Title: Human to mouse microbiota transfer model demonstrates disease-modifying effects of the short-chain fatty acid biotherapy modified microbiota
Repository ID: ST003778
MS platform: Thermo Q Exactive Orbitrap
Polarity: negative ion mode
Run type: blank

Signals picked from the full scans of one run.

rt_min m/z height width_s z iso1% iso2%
16.79 278.8512 2.7e5 54 - - -
16.82 254.8618 9.3e5 73 - - -
16.82 596.6629 2.3e5 67 - - -
16.82 240.8565 2.3e5 41 - - -
16.87 256.8593 1.4e5 53 - - -
16.90 740.4949 3.5e5 135 - - -
16.90 160.9266 1.6e5 7 - - -
16.96 94.9805 4.3e6 522 - - -
16.96 116.9515 2.5e5 7 - - -
16.96 160.9602 1.7e5 8 - - -
16.96 116.9761 1.5e5 4 - - -
16.99 489.3026 3.8e5 173 - - -
17.02 116.9438 1.9e5 13 - - -
17.07 116.9723 2.0e5 7 - - -
17.09 96.9773 1.9e5 427 - - -
17.10 116.9728 1.8e5 4 - - -
17.16 194.9063 3.0e5 4 - - -
17.16 105.9357 1.6e5 6 - - -
17.23 116.9463 1.7e5 5 - - -
17.30 116.9759 1.3e5 9 - - -
17.42 442.7716 1.8e5 32 1 21 -
17.42 464.7621 1.3e5 19 - - -
17.53 360.8251 1.7e5 44 - - -
17.54 382.8173 1.2e5 33 - - -
17.56 326.8509 1.9e5 36 - - -
17.65 426.7969 1.9e5 31 - - -
17.67 96.9696 5.2e5 112 - - -
17.78 344.8517 1.9e5 59 - - -
17.81 366.8432 1.4e5 42 - - -
17.86 244.9052 2.5e5 60 - - -
17.86 410.8233 1.9e5 47 - - -
17.91 310.8772 1.6e5 53 - - -
17.99 98.9667 2.0e5 51 - - -
18.10 146.9659 1.3e5 55 - - -
18.15 350.8695 1.4e5 43 - - -
18.17 172.9578 5.5e5 61 - - -
18.17 394.8493 1.7e5 41 - - -
18.20 255.9001 1.3e5 34 - - -
18.22 206.9500 1.8e5 50 - - -
18.23 247.9117 1.4e5 34 2 20 -
18.25 228.9317 3.0e5 44 - - -
18.25 246.9297 2.1e5 47 1 16 -
18.26 188.9392 3.2e5 51 - - -
18.28 162.9599 2.7e5 49 - - -
18.30 328.8779 2.7e5 46 - - -
18.33 122.9675 3.3e5 231 - - -
18.33 235.9043 1.2e5 40 - - -
18.36 288.8846 1.5e5 41 - - -
18.39 227.9157 1.2e5 36 2 21 -
18.52 96.9695 4.5e5 4 - - -
18.62 96.9695 4.5e5 7 - - -
18.72 134.9159 1.8e5 32 - - -
18.72 242.9042 1.2e5 79 - - -
18.73 158.9344 5.1e5 57 - - -
18.73 192.9100 2.9e5 49 - - -
18.73 176.9324 2.1e5 49 - - -
18.73 254.8551 1.5e5 25 - - -
18.73 136.9524 1.3e5 33 - - -
18.73 294.8483 1.3e5 30 - - -
18.75 194.9273 4.6e5 17 - - -
18.75 136.9399 4.3e5 31 - - -
18.76 96.9600 8.3e6 27 - - -
18.76 118.9419 1.8e6 34 - - -
18.76 152.9175 6.6e5 35 - - -
18.76 216.9091 5.9e5 19 - - -
18.76 98.9558 4.3e5 26 - - -
18.76 180.9423 1.8e5 33 - - -
18.78 258.8815 2.1e5 79 - - -
18.78 336.8603 1.3e5 22 - - -
18.80 260.8730 2.7e5 27 - - -
18.88 224.9062 2.8e5 88 - - -
19.14 324.8524 1.2e5 99 - - -
19.17 264.8988 1.5e5 274 - - -
19.38 487.3054 2.0e5 74 - - -
19.41 96.9696 4.5e5 38 - - -
19.46 228.9316 2.3e5 119 - - -
19.49 246.9297 2.0e5 231 - - -
19.52 514.3249 3.7e5 74 - - -
19.54 394.8501 1.3e5 121 - - -
19.57 96.9696 4.4e5 10 - - -
19.60 98.9668 1.8e5 88 - - -
19.68 328.8785 2.2e5 160 - - -
19.75 96.9696 4.6e5 18 - - -
19.80 262.9069 2.4e5 353 - - -
19.97 288.8860 1.4e5 154 - - -
20.15 96.9696 4.6e5 11 - - -
20.23 180.9579 3.2e5 489 - - -
20.28 247.9118 1.5e5 191 - - -
20.44 222.9146 5.0e5 492 - - -
20.46 235.9043 1.4e5 332 - - -
20.70 158.9759 1.5e5 488 - - -
20.82 227.9156 1.4e5 205 - - -
21.13 96.9696 4.1e5 41 - - -
21.39 90.9712 3.1e6 259 - - -
21.44 94.9805 2.6e6 9 - - -
21.44 280.9058 1.9e5 463 - - -
21.47 90.9712 3.2e6 9 - - -
21.47 143.9155 1.3e5 5 - - -
21.48 132.9842 1.8e5 406 - - -
21.53 188.9541 2.3e5 447 - - -
21.56 297.8853 1.2e5 269 - - -
21.61 140.9654 5.2e5 499 - - -
21.61 195.9055 1.4e5 32 - - -
21.63 90.9712 3.4e6 11 - - -
21.63 94.9805 2.5e6 11 - - -
21.65 116.9284 2.3e6 33 - - -
21.65 134.8945 3.3e5 35 - - -
21.65 117.9286 2.7e5 35 - - -
21.66 346.8767 1.3e5 469 - - -
21.69 194.9056 8.4e5 36 - - -
21.71 327.8621 1.2e5 403 - - -
21.74 294.8767 1.4e5 379 - - -
21.76 211.9173 1.2e5 391 2 19 -
21.77 244.9034 2.1e5 475 - - -
21.79 252.8919 1.3e5 366 - - -
21.85 90.9712 3.4e6 38 - - -
22.11 98.9667 1.7e5 133 - - -
22.33 94.9805 2.7e6 38 - - -
22.42 90.9712 3.1e6 13 - - -
22.55 94.9805 2.7e6 13 - - -
22.62 90.9712 3.1e6 16 - - -
22.62 94.9804 2.8e6 16 - - -
22.88 94.9805 2.6e6 15 - - -
23.93 90.9712 3.2e6 71 - - -
24.09 90.9712 3.2e6 15 - - -
24.20 94.9804 2.4e6 49 - - -
24.53 90.9712 3.3e6 12 - - -
24.71 94.9804 2.4e6 44 - - -
25.03 90.9712 3.4e6 38 - - -
25.21 94.9804 2.3e6 14 - - -
25.47 94.9804 2.2e6 67 - - -
25.81 164.9392 3.1e5 359 - - -
25.97 134.9610 4.8e5 450 - - -
26.20 148.9617 6.2e5 398 - - -
26.26 90.9712 3.7e6 80 - - -
26.26 190.9185 2.9e5 366 - - -
26.39 222.9297 1.5e5 346 - - -
26.41 94.9641 1.2e5 434 - - -
26.49 94.9804 1.9e6 4 - - -
26.57 90.9711 3.6e6 36 - - -
26.80 256.8901 2.8e5 408 - - -
26.81 232.8957 1.3e5 365 - - -
26.88 156.9430 1.4e6 495 - - -
26.88 296.8833 1.2e5 403 - - -
27.02 100.0038 1.8e5 43 - - -
27.05 140.9190 1.9e5 20 - - -
27.05 142.9169 1.7e5 17 - - -
27.07 146.9657 1.1e6 8 - - -
27.07 167.9314 7.2e5 7 - - -
27.07 169.9284 2.4e5 6 - - -
27.07 152.9709 1.4e5 13 - - -
27.09 95.9799 6.8e5 5 - - -
27.09 168.9483 2.3e5 10 - - -
27.09 96.0089 2.2e5 13 - - -
27.09 100.0038 2.1e5 6 - - -
27.09 112.0038 1.6e5 12 - - -
27.09 170.8329 1.2e5 7 - - -
27.10 114.0194 2.5e5 14 - - -
27.10 188.8971 2.4e5 7 - - -
27.10 190.8942 1.3e5 7 - - -
27.10 356.1708 1.3e5 9 - - -
27.12 293.1753 2.6e6 11 1 20 3
27.12 96.9695 1.9e6 10 - - -
27.12 98.9666 7.9e5 9 - - -
27.12 236.1049 7.2e5 11 1 14 -
27.12 150.9378 2.2e5 10 - - -
27.12 277.1802 2.0e5 9 1 26 -
27.12 141.0303 1.6e5 27 - - -
27.12 119.9467 1.2e5 9 - - -
27.13 235.9531 2.0e6 9 - - -
27.13 208.9342 1.4e6 7 - - -
27.13 210.9311 6.5e5 7 - - -
27.13 313.9303 6.0e5 8 - - -
27.13 98.0245 4.9e5 15 - - -
27.13 232.9242 4.7e5 8 - - -
27.13 166.9834 4.4e5 10 - - -
27.13 121.0292 4.3e5 26 - - -
27.13 286.9113 4.0e5 7 - - -
27.13 171.1387 3.1e5 16 1 15 -
27.13 101.0242 2.7e5 175 - - -
27.13 294.1341 2.0e5 6 - - -
27.13 288.9083 2.0e5 6 - - -
27.13 209.9337 1.5e5 10 - - -
27.13 129.0303 1.4e5 12 - - -
27.13 237.9490 1.4e5 8 - - -
27.13 151.0397 1.3e5 20 - - -
27.13 153.0303 1.2e5 13 - - -
27.15 256.9189 3.1e6 6 - - -
27.15 258.9156 1.2e6 7 1 10 5
27.15 334.8960 1.1e6 6 - - -
27.15 113.0354 4.8e5 12 - - -
27.15 125.0354 4.1e5 17 - - -
27.15 107.0249 3.9e5 12 - - -
27.15 99.0198 3.8e5 10 - - -
27.15 157.1230 3.8e5 57 1 11 -
27.15 112.9853 3.7e5 20 - - -
27.15 111.0197 3.5e5 15 - - -
27.15 137.0353 3.4e5 18 - - -
27.15 257.9180 2.9e5 6 - - -
27.15 140.0463 2.7e5 10 - - -
27.15 152.0463 2.4e5 13 - - -
27.15 236.9525 2.4e5 8 - - -
27.15 209.9485 2.3e5 9 - - -
27.15 138.0307 2.1e5 11 - - -
27.15 123.0198 1.8e5 12 - - -
27.15 412.8730 1.8e5 4 - - -
27.15 126.0307 1.8e5 12 - - -
27.15 112.0402 1.7e5 14 - - -
27.15 164.0462 1.6e5 9 - - -
27.15 286.0783 1.5e5 10 - - -
27.15 139.0511 1.4e5 15 - - -
27.15 150.0306 1.4e5 13 - - -
27.15 154.0619 1.4e5 11 - - -
27.15 143.0459 1.3e5 11 - - -
27.15 314.9298 1.3e5 7 - - -
27.15 127.9780 1.2e5 7 - - -
27.15 162.9026 1.2e5 17 - - -
27.15 277.1439 1.2e5 7 - - -
27.16 94.9804 2.9e7 11 1 0 4
27.16 172.9575 1.8e6 9 - - -
27.16 95.9799 1.6e6 5 - - -
27.16 254.8815 7.2e5 6 - - -
27.16 252.8836 6.3e5 7 - - -
27.16 154.9470 6.1e5 9 - - -
27.16 122.0358 6.1e5 13 1 11 24
27.16 336.8948 6.0e5 7 1 20 13
27.16 108.0201 3.4e5 11 - - -
27.16 134.9728 3.1e5 9 - - -
27.16 102.0558 2.3e5 16 - - -
27.16 194.9394 2.1e5 7 - - -
27.16 332.8588 2.0e5 6 - - -
27.16 330.8611 1.9e5 6 - - -
27.16 127.9478 1.6e5 7 - - -
27.16 170.9966 1.6e5 9 - - -
27.16 174.9542 1.4e5 11 - - -
27.16 187.8606 1.4e5 6 - - -
27.16 110.0245 1.4e5 24 - - -
27.16 151.0510 1.3e5 11 - - -
27.16 135.0310 1.2e5 12 - - -
27.16 101.0354 1.2e5 16 - - -
27.18 276.9312 4.0e5 8 - - -
27.18 198.9539 2.6e5 21 - - -
27.18 115.0398 2.1e5 34 - - -
27.18 113.0717 2.0e5 10 - - -
27.18 115.0510 2.0e5 17 - - -
27.18 173.9570 1.8e5 10 - - -
27.18 328.9243 1.8e5 8 - - -
27.18 126.0557 1.6e5 27 - - -
27.18 119.0248 1.5e5 10 - - -
27.18 155.9967 1.5e5 13 - - -
27.18 275.9347 1.3e5 6 - - -
27.19 109.0404 9.7e5 17 1 7 -
27.19 136.0513 6.0e5 12 1 8 17
27.19 97.0404 3.2e5 13 - - -
27.19 92.0252 2.8e5 12 - - -
27.19 95.0248 2.7e5 13 - - -
27.19 121.0405 2.6e5 13 - - -
27.19 111.0561 2.6e5 11 - - -
27.19 127.0510 2.5e5 13 - - -
27.19 124.0513 2.5e5 16 - - -
27.19 91.0299 2.3e5 18 - - -
27.19 166.0610 1.5e5 8 - - -
27.19 250.9474 1.3e5 14 - - -
27.19 179.0568 1.3e5 10 - - -
27.19 125.0718 1.3e5 15 - - -
27.19 125.0242 1.3e5 128 - - -
27.21 134.0357 3.9e5 10 - - -
27.21 148.0513 3.7e5 16 - - -
27.21 110.0357 3.0e5 11 - - -
27.21 161.0455 2.8e5 34 - - -
27.21 150.0669 2.3e5 19 - - -
27.21 107.0359 2.1e5 13 - - -
27.21 123.0561 1.9e5 17 - - -
27.21 131.0354 1.9e5 22 - - -
27.21 94.9753 1.7e5 9 - - -
27.21 103.0147 1.6e5 27 - - -
27.21 160.0401 1.6e5 28 - - -
27.21 130.0407 1.5e5 10 - - -
27.21 127.0874 1.4e5 12 - - -
27.21 162.0670 1.2e5 18 - - -
27.23 149.0465 1.5e5 25 - - -
27.23 140.9858 1.3e5 10 - - -
27.24 230.1544 2.1e5 11 - - -
27.24 298.9131 1.4e5 12 - - -
27.24 309.1219 1.2e5 12 - - -
27.27 101.0605 1.5e5 29 - - -
27.30 250.0362 2.1e5 33 - - -
27.30 157.0866 2.1e5 33 - - -
27.30 129.0554 1.7e5 37 - - -
27.32 199.1699 2.2e6 13 1 14 -
27.32 531.2541 4.7e5 24 1 35 93
27.32 115.0762 3.1e5 32 - - -
27.32 163.0622 2.6e5 23 - - -
27.32 137.0240 2.5e5 19 - - -
27.32 134.8651 1.7e5 18 - - -
27.33 132.0564 2.7e5 16 - - -
27.33 120.0564 2.1e5 19 - - -
27.33 175.0621 1.7e5 18 - - -
27.33 118.0409 1.7e5 17 - - -
27.33 157.0509 1.4e5 4 - - -
27.35 187.9925 2.8e5 6 - - -
27.35 267.0251 2.7e5 18 - - -
27.35 172.9697 1.9e5 26 - - -
27.35 269.2117 1.8e5 15 - - -
27.35 376.9922 1.4e5 14 - - -
27.36 204.9989 2.5e5 23 - - -
27.36 132.8675 2.2e5 15 - - -
27.38 166.0539 6.5e6 34 - - -
27.38 204.3331 1.5e6 17 3 27 -
27.38 307.0035 5.9e5 15 2 28 -
27.38 168.0498 3.1e5 30 1 21 -
27.38 169.8337 2.8e5 15 - - -
27.38 159.0669 1.5e5 12 - - -
27.40 246.0198 1.8e5 18 - - -
27.40 213.7838 1.2e5 6 - - -
27.41 274.1809 2.4e5 20 - - -
27.41 250.9926 2.4e5 17 - - -
27.43 288.1560 5.3e5 24 - - -
27.43 96.9598 2.8e5 64 - - -
27.43 167.8363 2.2e5 16 - - -
27.43 171.8311 2.0e5 11 - - -
27.43 89.0242 1.8e5 146 - - -
27.43 172.9872 1.3e5 11 - - -
27.43 308.0024 1.3e5 12 - - -
27.43 120.9720 1.3e5 31 - - -
27.43 355.1873 1.3e5 16 - - -
27.44 94.9927 3.9e5 28 - - -
27.44 512.3440 2.4e5 19 - - -
27.44 212.0748 1.3e5 22 - - -
27.46 210.1495 1.6e5 10 - - -
27.47 235.1209 2.2e6 23 - - -
27.47 221.1543 2.2e6 24 1 17 -
27.47 235.1698 1.0e6 17 1 17 -
27.47 261.1369 3.6e5 19 - - -
27.47 167.0576 3.6e5 30 - - -
27.47 145.1231 1.8e5 21 - - -
27.47 224.0044 1.8e5 20 - - -
27.47 529.0080 1.5e5 21 - - -
27.47 194.0819 1.3e5 11 - - -
27.47 87.0449 1.3e5 40 - - -
27.47 738.5103 1.2e5 26 - - -
27.49 106.0408 2.4e6 4 - - -
27.49 292.1914 1.1e6 20 1 19 -
27.49 220.1464 5.7e5 21 - - -
27.49 254.0076 4.0e5 15 2 26 -
27.49 107.0360 3.8e5 7 - - -
27.49 145.0514 2.4e5 5 - - -
27.49 126.9048 2.2e5 17 - - -
27.49 271.2275 2.1e5 31 - - -
27.49 255.2780 1.4e5 11 - - -
27.49 171.0666 1.4e5 16 - - -
27.49 198.1859 1.3e5 16 - - -
27.49 206.1544 1.2e5 19 - - -
27.50 237.1238 7.6e5 41 - - -
27.50 761.4760 4.2e5 30 - - -
27.50 224.3400 3.3e5 16 - - -
27.50 490.8732 2.7e5 17 - - -
27.50 213.0311 2.6e5 12 2 30 -
27.50 239.0669 2.0e5 19 - - -
27.50 207.1388 2.0e5 21 - - -
27.50 226.1811 1.7e5 22 - - -
27.50 170.1184 1.6e5 11 - - -
27.50 153.0373 1.5e5 17 - - -
27.50 700.4790 1.4e5 15 - - -
27.50 346.9814 1.4e5 7 - - -
27.50 155.0822 1.3e5 14 - - -
27.52 253.0096 3.6e6 17 2 21 -
27.52 381.2025 5.4e5 25 1 24 -
27.52 507.0262 5.0e5 17 1 25 -
27.52 495.3221 4.7e5 20 - - -
27.52 236.1261 3.3e5 11 - - -
27.52 246.1494 3.3e5 15 - - -
27.52 269.2481 2.7e5 25 - - -
27.52 138.0194 2.6e5 55 - - -
27.52 154.0870 2.6e5 24 - - -
27.52 592.2606 1.6e5 7 - - -
27.52 325.1839 1.5e5 34 - - -
27.52 492.8702 1.5e5 23 - - -
27.52 391.2955 1.3e5 22 - - -
27.52 286.1767 1.3e5 22 - - -
27.53 255.2324 2.2e7 32 1 18 2
27.53 513.3280 1.1e7 28 - - -
27.53 283.2637 9.0e6 29 1 19 3
27.53 739.4961 7.7e6 29 - - -
27.53 677.4950 6.1e6 31 1 46 11
27.53 713.4725 4.0e5 34 - - -
27.53 103.0398 3.0e5 41 - - -
27.53 160.0764 2.6e5 17 - - -
27.53 206.0464 2.3e5 57 - - -
27.53 311.1681 2.1e5 24 - - -
27.53 297.2431 2.1e5 29 - - -
27.53 371.2179 2.0e5 33 - - -
27.53 207.1498 1.8e5 17 - - -
27.53 230.9855 1.6e5 17 - - -
27.53 198.0591 1.6e5 16 - - -
27.53 213.0553 1.6e5 21 - - -
27.53 209.1543 1.4e5 20 - - -
27.53 339.1993 1.4e5 29 - - -
27.53 488.8758 1.3e5 18 - - -
27.55 451.3278 1.7e7 28 1 26 4
